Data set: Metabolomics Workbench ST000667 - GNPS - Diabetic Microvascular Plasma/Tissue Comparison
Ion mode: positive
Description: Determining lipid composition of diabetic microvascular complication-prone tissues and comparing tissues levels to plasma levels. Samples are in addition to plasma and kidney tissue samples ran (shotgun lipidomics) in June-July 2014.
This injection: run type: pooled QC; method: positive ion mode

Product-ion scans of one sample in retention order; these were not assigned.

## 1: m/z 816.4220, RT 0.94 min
mzs: [119.086, 133.065, 251.128, 263.129, 281.137, 385.200, 397.201, 402.226, 415.211, 432.237, 439.247, 457.257, 474.284, 816.429]
intensities: [135, 161, 571, 62, 80, 408, 47, 322, 1000, 370, 117, 71, 161, 264]

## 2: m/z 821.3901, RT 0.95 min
mzs: [407.129, 407.182, 423.155, 435.165, 437.192, 449.147, 453.167, 479.238, 821.380]
intensities: [58, 838, 79, 36, 1000, 30, 342, 68, 372]

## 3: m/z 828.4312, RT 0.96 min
mzs: [119.086, 135.082, 247.134, 263.128, 281.139, 372.309, 397.201, 399.199, 414.227, 415.210, 432.236, 438.210, 443.258, 828.429]
intensities: [199, 34, 28, 149, 35, 55, 1000, 21, 932, 539, 307, 27, 21, 348]

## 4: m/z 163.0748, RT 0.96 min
mzs: [50.018, 51.026, 53.040, 77.041, 91.052, 105.035, 163.078]
intensities: [61, 76, 41, 550, 29, 1000, 504]

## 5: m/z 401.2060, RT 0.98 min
mzs: [59.063, 133.063, 134.069, 159.117, 160.119, 170.106, 187.111, 188.117, 233.114, 234.120, 296.956, 345.136, 384.186, 401.207]
intensities: [949, 115, 101, 82, 48, 71, 107, 118, 55, 101, 75, 73, 50, 1000]

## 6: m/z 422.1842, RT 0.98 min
mzs: [175.016, 227.053, 293.032, 349.096, 405.159, 422.182]
intensities: [106, 39, 271, 1000, 835, 308]

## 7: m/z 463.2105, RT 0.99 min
mzs: [59.063, 119.086, 195.035, 298.962, 359.010, 365.125, 381.103, 403.157, 403.205, 403.335, 422.146, 422.184, 433.191, 463.214]
intensities: [302, 15, 38, 31, 17, 29, 77, 12, 12, 24, 25, 12, 44, 1000]

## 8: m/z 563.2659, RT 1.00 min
mzs: [59.064, 116.969, 195.036, 421.181, 459.150, 503.120, 503.317, 563.265]
intensities: [194, 22, 148, 42, 13, 7, 23, 1000]

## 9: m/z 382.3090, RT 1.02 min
mzs: [85.103, 89.061, 133.088, 177.107, 186.134, 215.195, 239.149, 260.007, 346.022, 347.249, 364.296, 365.176, 365.228, 365.292]
intensities: [43, 144, 186, 38, 124, 37, 208, 40, 175, 93, 60, 78, 108, 1000]

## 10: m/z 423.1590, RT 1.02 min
mzs: [175.008, 289.142, 293.038, 294.032, 302.038, 302.985, 346.017, 349.093, 350.099, 362.934, 378.963, 406.156, 406.185, 423.155]
intensities: [15, 19, 27, 19, 30, 20, 191, 55, 148, 13, 18, 96, 41, 1000]

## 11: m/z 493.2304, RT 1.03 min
mzs: [59.064, 195.035, 260.989, 393.086, 420.259, 433.014, 433.157, 434.248, 434.282, 449.308, 476.298, 478.318, 478.340, 493.226]
intensities: [201, 483, 114, 105, 113, 172, 86, 115, 86, 78, 234, 375, 135, 1000]

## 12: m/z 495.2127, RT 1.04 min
mzs: [124.999, 184.073, 185.075, 195.034, 216.942, 374.940, 392.953, 435.152, 435.177, 437.195, 477.301, 477.315, 477.336, 495.213]
intensities: [15, 170, 39, 23, 17, 33, 13, 67, 29, 8, 14, 19, 9, 1000]

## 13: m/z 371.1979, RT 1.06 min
mzs: [59.063, 116.968, 119.087, 157.103, 175.016, 185.134, 195.035, 203.141, 268.262, 310.988, 315.132, 329.005, 354.264, 371.198]
intensities: [1000, 62, 33, 44, 57, 72, 146, 28, 278, 32, 123, 38, 25, 494]

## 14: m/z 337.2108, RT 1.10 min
mzs: [59.063, 98.975, 119.087, 133.064, 159.118, 187.112, 201.044, 216.948, 256.969, 277.023, 279.093, 295.036, 319.260, 337.214]
intensities: [829, 47, 38, 216, 51, 138, 83, 178, 50, 52, 179, 37, 35, 1000]

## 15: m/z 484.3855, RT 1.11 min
mzs: [89.060, 133.086, 177.111, 231.078, 327.201, 355.205, 389.340, 403.358, 411.268, 413.341, 431.350, 449.363, 467.367, 484.385]
intensities: [61, 90, 55, 56, 311, 139, 73, 289, 321, 284, 550, 471, 899, 1000]

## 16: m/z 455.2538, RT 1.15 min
mzs: [59.063, 455.250]
intensities: [1000, 794]

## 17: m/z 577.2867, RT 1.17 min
mzs: [59.062, 184.071, 195.038, 233.193, 419.178, 419.203, 448.260, 457.155, 519.213, 519.332, 559.385, 560.374, 560.403, 577.288]
intensities: [83, 21, 81, 26, 41, 28, 19, 19, 15, 41, 21, 47, 70, 1000]

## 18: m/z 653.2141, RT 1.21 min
mzs: [59.064, 237.083, 533.273, 576.256, 593.299, 597.238, 616.179, 651.143, 653.211]
intensities: [116, 13, 19, 7, 20, 54, 129, 35, 1000]

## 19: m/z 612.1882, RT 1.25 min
mzs: [143.089, 215.140, 223.055, 260.991, 271.205, 279.114, 335.175, 483.044, 487.056, 539.095, 565.146, 595.162, 612.182]
intensities: [34, 30, 90, 21, 29, 201, 94, 45, 26, 323, 35, 1000, 496]

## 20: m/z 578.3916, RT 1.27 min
mzs: [104.108, 184.073, 502.327, 520.337, 578.391]
intensities: [25, 172, 73, 1000, 106]

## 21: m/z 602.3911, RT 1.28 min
mzs: [104.108, 184.073, 526.326, 544.337, 602.389]
intensities: [20, 106, 56, 1000, 100]

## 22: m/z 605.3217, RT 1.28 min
mzs: [59.063, 185.074, 207.097, 208.103, 217.016, 411.038, 543.318, 545.314, 546.328, 546.351, 547.351, 574.300, 575.292, 605.323]
intensities: [58, 50, 74, 45, 132, 95, 81, 66, 115, 123, 274, 56, 56, 1000]

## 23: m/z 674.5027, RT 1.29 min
mzs: [89.061, 133.086, 177.112, 503.303, 511.165, 542.316, 557.159, 613.446, 614.174, 614.269, 616.172, 657.466, 657.498, 674.499]
intensities: [18, 37, 36, 169, 16, 21, 25, 14, 320, 51, 669, 39, 30, 1000]

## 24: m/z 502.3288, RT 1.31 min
mzs: [59.063, 147.120, 203.178, 216.061, 269.230, 281.246, 287.239, 330.279, 361.274, 441.253, 443.258, 467.359, 484.283, 485.376]
intensities: [101, 22, 53, 27, 39, 23, 46, 70, 1000, 23, 28, 22, 301, 30]

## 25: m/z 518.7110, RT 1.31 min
mzs: [104.108, 119.088, 184.073, 335.251, 415.208, 421.349, 438.385, 455.187, 455.308, 457.240, 483.307, 500.311, 500.381, 516.320]
intensities: [445, 283, 1000, 118, 164, 461, 386, 445, 137, 240, 600, 180, 287, 164]

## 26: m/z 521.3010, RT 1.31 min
mzs: [86.098, 104.108, 105.111, 125.000, 166.063, 184.073, 185.076, 258.109, 338.277, 444.258, 502.329, 503.332, 519.674]
intensities: [46, 210, 53, 72, 20, 1000, 278, 23, 36, 24, 41, 415, 35]

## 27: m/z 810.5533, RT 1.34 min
mzs: [133.086, 291.232, 557.160, 558.303, 616.175, 793.533, 810.554]
intensities: [18, 21, 37, 19, 875, 115, 1000]

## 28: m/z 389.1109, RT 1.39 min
mzs: [116.969, 134.979, 149.043, 195.036, 207.032, 223.064, 225.043, 281.053, 297.083, 371.054]
intensities: [279, 48, 20, 1000, 74, 89, 32, 60, 26, 218]

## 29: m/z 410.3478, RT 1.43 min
mzs: [89.061, 133.086, 149.023, 177.113, 225.056, 239.149, 333.274, 350.174, 357.273, 357.289, 375.216, 375.291, 393.322, 410.349]
intensities: [212, 249, 625, 131, 104, 1000, 170, 124, 276, 125, 135, 313, 816, 872]

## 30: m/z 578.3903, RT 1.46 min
mzs: [104.108, 184.073, 451.163, 459.247, 502.329, 518.321, 520.339, 561.274, 578.389]
intensities: [27, 108, 32, 37, 64, 156, 1000, 30, 100]

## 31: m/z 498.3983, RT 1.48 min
mzs: [86.097, 125.000, 184.073, 185.076, 186.078, 480.332, 481.370]
intensities: [35, 58, 1000, 505, 366, 111, 34]

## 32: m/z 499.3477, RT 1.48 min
mzs: [59.063, 86.097, 125.000, 127.003, 184.073, 185.076, 186.076, 187.083, 195.034, 464.375, 481.336, 482.368, 496.339, 499.346]
intensities: [33, 14, 15, 16, 301, 189, 226, 61, 15, 31, 48, 21, 40, 1000]

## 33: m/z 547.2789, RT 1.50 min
mzs: [59.063, 86.097, 104.107, 105.111, 119.086, 124.999, 184.073, 185.076, 195.033, 258.107, 528.335, 529.347, 530.376, 547.277]
intensities: [62, 34, 191, 42, 25, 65, 1000, 204, 43, 28, 46, 334, 101, 277]

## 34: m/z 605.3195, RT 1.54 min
mzs: [59.063, 104.108, 184.074, 217.019, 317.178, 411.045, 425.148, 528.347, 529.334, 529.354, 546.354, 547.357, 603.474, 605.320]
intensities: [68, 21, 96, 134, 35, 108, 27, 25, 25, 56, 177, 1000, 23, 835]

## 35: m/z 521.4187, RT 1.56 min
mzs: [104.109, 105.113, 125.000, 184.073, 185.075, 313.279, 461.259, 462.257, 485.408, 503.329, 503.360, 503.396, 503.419, 521.416]
intensities: [195, 78, 111, 1000, 242, 142, 78, 343, 79, 334, 83, 106, 102, 630]

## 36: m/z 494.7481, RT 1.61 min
mzs: [147.020, 183.036, 184.072, 184.088, 229.002, 238.163, 413.330, 421.245, 435.154, 440.366, 477.206]
intensities: [316, 176, 1000, 353, 722, 268, 176, 712, 362, 728, 568]

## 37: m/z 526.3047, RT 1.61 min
mzs: [104.110, 162.949, 184.073, 203.001, 327.194, 327.215, 385.278, 459.251, 475.215, 497.345, 509.380, 518.315, 518.337, 526.301]
intensities: [234, 75, 80, 42, 139, 87, 72, 203, 141, 66, 133, 281, 50, 1000]

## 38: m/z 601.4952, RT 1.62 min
mzs: [89.061, 133.086, 134.089, 177.112, 178.117, 221.135, 309.194, 371.232, 372.230, 415.253, 416.258, 460.247, 519.321, 584.443]
intensities: [172, 357, 92, 194, 60, 46, 41, 55, 64, 779, 1000, 46, 158, 230]

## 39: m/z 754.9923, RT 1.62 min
mzs: [104.108, 184.072, 459.249, 478.327, 496.338, 518.320, 754.990]
intensities: [52, 74, 215, 74, 775, 1000, 268]

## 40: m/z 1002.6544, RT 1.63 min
mzs: [459.248, 478.326, 496.336, 510.362, 518.320, 534.290, 599.443, 991.668, 992.670, 1002.656]
intensities: [21, 15, 200, 13, 115, 19, 14, 646, 14, 1000]

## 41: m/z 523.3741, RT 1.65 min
mzs: [86.098, 104.108, 125.000, 184.073, 185.076, 478.327, 505.347]
intensities: [28, 32, 42, 1000, 268, 22, 93]

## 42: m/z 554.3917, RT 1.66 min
mzs: [104.108, 184.073, 478.328, 496.338, 554.390]
intensities: [44, 179, 105, 1000, 91]

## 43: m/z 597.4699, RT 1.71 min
mzs: [59.062, 104.107, 184.074, 219.175, 479.264, 496.333, 497.093, 498.345, 518.310, 535.287, 550.164, 579.362, 580.168, 597.467]
intensities: [68, 45, 111, 39, 51, 44, 32, 50, 35, 276, 63, 61, 215, 1000]

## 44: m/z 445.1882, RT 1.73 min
mzs: [59.066, 159.080, 215.142, 223.052, 240.093, 267.113, 271.205, 279.123, 297.116, 321.203, 333.073, 389.135, 427.328, 445.190]
intensities: [18, 29, 62, 126, 12, 25, 50, 13, 13, 27, 42, 341, 47, 1000]

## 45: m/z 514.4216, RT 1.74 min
mzs: [89.061, 133.085, 134.088, 177.114, 178.118, 327.200, 328.204, 329.206, 443.382, 461.387, 479.405, 497.363, 497.396, 514.420]
intensities: [42, 98, 34, 31, 32, 90, 171, 232, 61, 49, 47, 38, 151, 1000]

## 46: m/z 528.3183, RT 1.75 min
mzs: [104.107, 161.018, 184.072, 339.290, 345.297, 387.289, 425.263, 457.198, 469.289, 478.330, 498.788, 504.345, 510.301, 528.311]
intensities: [189, 40, 38, 136, 39, 125, 127, 36, 1000, 80, 52, 96, 113, 639]

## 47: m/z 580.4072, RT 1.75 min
mzs: [104.108, 184.073, 504.343, 522.354, 580.408]
intensities: [27, 133, 77, 1000, 101]

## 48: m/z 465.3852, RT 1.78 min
mzs: [59.063, 163.149, 205.161, 223.168, 224.175, 235.153, 315.151, 331.137, 412.317, 429.338, 430.340, 447.344, 448.349, 465.387]
intensities: [204, 65, 33, 65, 76, 71, 21, 30, 43, 29, 29, 39, 127, 1000]

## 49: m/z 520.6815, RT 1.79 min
mzs: [104.108, 105.072, 119.085, 184.074, 249.109, 369.162, 459.245, 461.255, 485.268, 502.331, 502.406, 503.246, 504.339, 518.322]
intensities: [187, 132, 88, 1000, 61, 62, 67, 234, 82, 279, 64, 642, 72, 79]

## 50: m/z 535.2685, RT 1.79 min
mzs: [59.063, 104.108, 341.264, 414.970, 435.178, 475.218, 476.216, 492.338, 500.371, 504.349, 505.784, 518.409, 523.359, 535.270]
intensities: [190, 28, 50, 41, 20, 49, 47, 19, 19, 43, 24, 19, 20, 1000]

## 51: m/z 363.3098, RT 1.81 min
mzs: [59.063, 89.062, 133.087, 172.988, 177.114, 195.027, 195.122, 201.048, 243.058, 260.959, 302.033, 328.247, 346.012, 346.028]
intensities: [59, 156, 220, 80, 81, 43, 1000, 65, 48, 49, 53, 83, 312, 57]

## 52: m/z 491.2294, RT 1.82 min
mzs: [117.009, 147.020, 159.021, 165.032, 183.043, 229.002, 379.100, 379.112, 417.149, 417.169, 435.166, 456.157, 491.229]
intensities: [66, 54, 27, 142, 219, 525, 20, 109, 53, 25, 1000, 23, 289]

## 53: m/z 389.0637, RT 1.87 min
mzs: [116.969, 134.979, 195.036, 371.054, 389.067]
intensities: [285, 48, 1000, 212, 71]

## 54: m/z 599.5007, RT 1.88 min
mzs: [59.063, 237.083, 319.195, 337.204, 435.168, 599.494]
intensities: [160, 28, 902, 166, 25, 1000]

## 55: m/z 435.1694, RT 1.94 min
mzs: [82.989, 117.009, 129.008, 135.020, 147.019, 159.019, 165.030, 183.039, 215.081, 229.002, 361.091, 379.103, 417.164, 435.172]
intensities: [24, 94, 25, 46, 50, 26, 202, 247, 24, 522, 24, 155, 23, 1000]

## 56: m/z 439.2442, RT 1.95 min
mzs: [135.078, 319.194, 337.205, 379.214, 439.247]
intensities: [21, 1000, 206, 163, 165]

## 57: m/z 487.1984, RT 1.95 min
mzs: [149.102, 157.064, 171.138, 219.054, 347.029, 353.126, 367.141, 427.009, 433.756, 445.030, 470.260, 487.202]
intensities: [8, 30, 6, 178, 23, 174, 24, 52, 20, 20, 14, 1000]

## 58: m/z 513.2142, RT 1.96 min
mzs: [104.107, 184.074, 185.077, 186.078, 195.035, 232.982, 250.988, 319.192, 457.151, 494.348, 495.356, 513.216]
intensities: [27, 75, 47, 45, 35, 41, 23, 37, 1000, 31, 38, 518]

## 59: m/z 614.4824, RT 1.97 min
mzs: [89.061, 133.086, 177.112, 221.138, 265.164, 309.191, 327.202, 371.226, 415.254, 597.455, 612.516, 614.481]
intensities: [70, 165, 99, 34, 17, 14, 24, 35, 559, 89, 18, 1000]

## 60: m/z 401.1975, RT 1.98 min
mzs: [59.062, 119.084, 289.068, 296.959, 314.942, 341.093, 341.183, 343.159, 401.198]
intensities: [14, 25, 46, 23, 16, 42, 130, 8, 1000]

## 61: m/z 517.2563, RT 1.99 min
mzs: [59.064, 104.108, 119.088, 161.015, 184.075, 327.289, 328.290, 414.273, 457.287, 458.295, 482.066, 492.340, 510.351, 517.256]
intensities: [58, 175, 164, 50, 213, 118, 129, 64, 175, 1000, 52, 175, 143, 609]

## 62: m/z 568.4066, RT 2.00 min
mzs: [104.108, 184.074, 492.345, 510.355, 568.407]
intensities: [31, 125, 75, 1000, 102]

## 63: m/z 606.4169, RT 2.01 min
mzs: [104.108, 184.075, 195.035, 253.093, 412.053, 530.354, 530.372, 548.295, 548.370, 589.446, 606.425]
intensities: [32, 81, 21, 29, 35, 33, 22, 29, 1000, 59, 137]

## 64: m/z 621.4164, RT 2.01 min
mzs: [59.063, 184.072, 195.033, 196.043, 376.129, 497.062, 497.092, 497.103, 517.170, 522.365, 543.361, 561.375, 562.304, 619.243]
intensities: [273, 193, 415, 145, 150, 115, 346, 288, 1000, 236, 241, 245, 583, 193]

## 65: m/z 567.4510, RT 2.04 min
mzs: [59.063, 195.035, 319.190, 447.277, 504.790, 507.257, 507.325, 508.360, 509.379, 513.422, 526.242, 532.436, 549.463, 567.456]
intensities: [279, 28, 49, 62, 23, 56, 29, 27, 773, 22, 114, 89, 44, 1000]

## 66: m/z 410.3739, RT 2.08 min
mzs: [59.063, 149.023, 167.035, 261.152, 335.295, 352.325, 393.227, 410.373]
intensities: [557, 110, 16, 18, 14, 24, 36, 1000]

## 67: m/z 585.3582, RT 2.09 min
mzs: [59.063, 97.076, 171.149, 195.036, 196.034, 299.143, 408.310, 436.329, 523.134, 525.237, 532.444, 549.460, 568.449, 585.352]
intensities: [239, 162, 105, 165, 120, 181, 75, 77, 141, 398, 149, 86, 205, 1000]

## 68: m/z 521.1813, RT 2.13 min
mzs: [59.063, 184.071, 195.040, 213.053, 227.046, 259.014, 314.123, 447.191, 448.191, 465.179, 467.387, 503.251, 504.256, 521.183]
intensities: [359, 108, 188, 218, 126, 407, 177, 347, 279, 1000, 147, 269, 938, 539]

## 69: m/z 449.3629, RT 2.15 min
mzs: [59.062, 59.069, 105.073, 195.035, 301.257, 331.301, 393.082, 413.336, 431.354]
intensities: [47, 31, 83, 857, 70, 147, 1000, 369, 963]

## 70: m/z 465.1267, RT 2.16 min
mzs: [209.033, 213.048, 223.064, 225.042, 225.065, 281.051, 283.047, 299.061, 299.074, 301.061, 357.069, 373.099, 404.990, 465.132]
intensities: [840, 328, 580, 309, 309, 817, 1000, 389, 949, 650, 991, 507, 302, 606]

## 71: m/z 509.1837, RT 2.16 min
mzs: [104.108, 223.051, 321.026, 323.030, 324.037, 379.090, 380.098, 397.061, 435.154, 436.158, 453.122, 491.220, 492.222, 509.182]
intensities: [69, 109, 94, 60, 62, 93, 214, 65, 136, 148, 199, 72, 320, 1000]

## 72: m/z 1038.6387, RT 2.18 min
mzs: [119.085, 307.121, 397.202, 398.207, 411.177, 412.182, 508.376, 531.273, 532.277, 533.280, 548.300, 549.304, 550.305, 1038.648]
intensities: [55, 32, 52, 76, 34, 35, 549, 466, 1000, 809, 219, 429, 309, 34]

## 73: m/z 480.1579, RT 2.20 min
mzs: [149.045, 207.032, 223.063, 225.042, 265.020, 266.998, 281.051, 297.081, 299.060, 355.070, 371.100, 445.117, 463.130, 480.154]
intensities: [101, 289, 844, 159, 61, 105, 1000, 548, 180, 362, 392, 138, 382, 79]

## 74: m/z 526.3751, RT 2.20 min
mzs: [133.086, 184.073, 185.076, 186.078, 223.051, 321.029, 327.201, 335.179, 397.059, 453.122, 508.366, 509.182, 509.401, 526.375]
intensities: [28, 459, 199, 128, 57, 31, 95, 32, 50, 147, 47, 863, 47, 1000]

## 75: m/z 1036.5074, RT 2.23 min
mzs: [119.086, 307.116, 397.199, 411.178, 531.272, 547.268, 548.297, 1036.505]
intensities: [38, 22, 66, 34, 1000, 45, 398, 298]

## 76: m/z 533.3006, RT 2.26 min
mzs: [119.086, 120.089, 121.093, 133.066, 134.069, 135.080, 237.163, 264.132, 308.121, 398.206, 399.208, 412.179, 413.186, 474.264]
intensities: [1000, 420, 67, 217, 84, 58, 175, 49, 44, 76, 100, 48, 110, 94]

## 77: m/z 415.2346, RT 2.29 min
mzs: [119.088, 295.193, 313.205, 355.215, 373.227, 415.238]
intensities: [22, 1000, 324, 312, 50, 23]

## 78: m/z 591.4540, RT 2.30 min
mzs: [59.063, 60.066, 279.232, 311.225, 337.234, 339.249, 355.276, 531.174, 531.379, 533.346, 556.448, 573.453, 574.448, 591.457]
intensities: [216, 27, 9, 12, 15, 72, 44, 15, 27, 127, 36, 25, 35, 1000]

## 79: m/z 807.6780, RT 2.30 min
mzs: [295.194, 313.204, 490.229, 491.245, 509.153, 546.353, 551.434, 569.440, 613.425, 613.462, 679.439, 687.380, 747.383, 807.667]
intensities: [433, 199, 52, 36, 36, 46, 1000, 35, 106, 67, 40, 41, 99, 521]

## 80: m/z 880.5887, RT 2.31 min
mzs: [119.086, 151.097, 333.298, 350.323, 397.199, 411.182, 531.272, 546.351, 548.296, 623.345, 624.335, 819.565, 820.557, 880.594]
intensities: [74, 58, 40, 85, 61, 62, 1000, 47, 418, 70, 104, 59, 544, 162]

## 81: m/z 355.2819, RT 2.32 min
mzs: [263.234, 294.255, 295.192, 313.204, 331.210, 355.282]
intensities: [7, 10, 338, 152, 10, 1000]

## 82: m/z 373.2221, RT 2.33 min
mzs: [158.979, 161.129, 177.161, 263.233, 264.236, 295.190, 313.209, 315.154, 338.276, 338.300, 355.205, 356.115, 356.289, 373.225]
intensities: [192, 129, 68, 261, 454, 1000, 240, 180, 249, 94, 96, 591, 128, 243]

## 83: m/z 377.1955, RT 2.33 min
mzs: [59.063, 98.976, 147.020, 175.013, 195.123, 256.963, 274.973, 295.191, 316.998, 317.178, 321.021, 321.040, 335.187, 377.198]
intensities: [46, 59, 92, 100, 129, 1000, 294, 56, 97, 106, 337, 146, 60, 924]

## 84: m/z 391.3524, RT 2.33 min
mzs: [59.063, 149.024, 167.030, 195.031, 197.032, 197.045, 331.154, 391.352]
intensities: [975, 360, 62, 66, 56, 39, 58, 1000]

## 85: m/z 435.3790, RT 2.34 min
mzs: [59.062, 59.068, 136.932, 165.031, 295.192, 314.984, 346.018, 355.212, 377.197, 399.326, 415.273, 417.331, 417.352, 435.381]
intensities: [135, 81, 99, 82, 146, 150, 276, 120, 391, 169, 172, 216, 86, 1000]

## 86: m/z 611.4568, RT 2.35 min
mzs: [279.231, 280.238, 295.193, 313.206, 404.364, 448.264, 524.370, 540.458, 551.434, 558.459, 576.462, 593.487, 594.478, 611.449]
intensities: [395, 199, 768, 422, 190, 162, 719, 139, 862, 445, 996, 162, 1000, 309]

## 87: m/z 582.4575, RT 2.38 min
mzs: [104.109, 184.074, 506.359, 524.369]
intensities: [40, 143, 102, 1000]

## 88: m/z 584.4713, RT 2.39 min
mzs: [89.062, 133.087, 177.113, 184.074, 221.139, 283.176, 327.202, 371.228, 508.363, 525.372, 526.376, 554.333, 567.445, 584.470]
intensities: [66, 143, 87, 25, 22, 21, 27, 525, 21, 63, 330, 25, 79, 1000]

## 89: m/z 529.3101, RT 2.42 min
mzs: [104.109, 185.076, 186.080, 195.046, 341.305, 426.269, 448.991, 470.316, 471.300, 511.398]
intensities: [300, 38, 153, 78, 52, 115, 237, 1000, 61, 569]

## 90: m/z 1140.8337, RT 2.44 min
mzs: [487.279, 546.352, 547.354, 1140.833]
intensities: [49, 1000, 33, 742]

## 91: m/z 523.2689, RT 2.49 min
mzs: [59.064, 184.074, 235.149, 331.144, 403.213, 421.224, 460.227, 463.225, 481.234, 492.297, 501.304, 505.423, 506.358, 523.272]
intensities: [186, 41, 29, 24, 378, 33, 14, 63, 32, 16, 15, 22, 25, 1000]
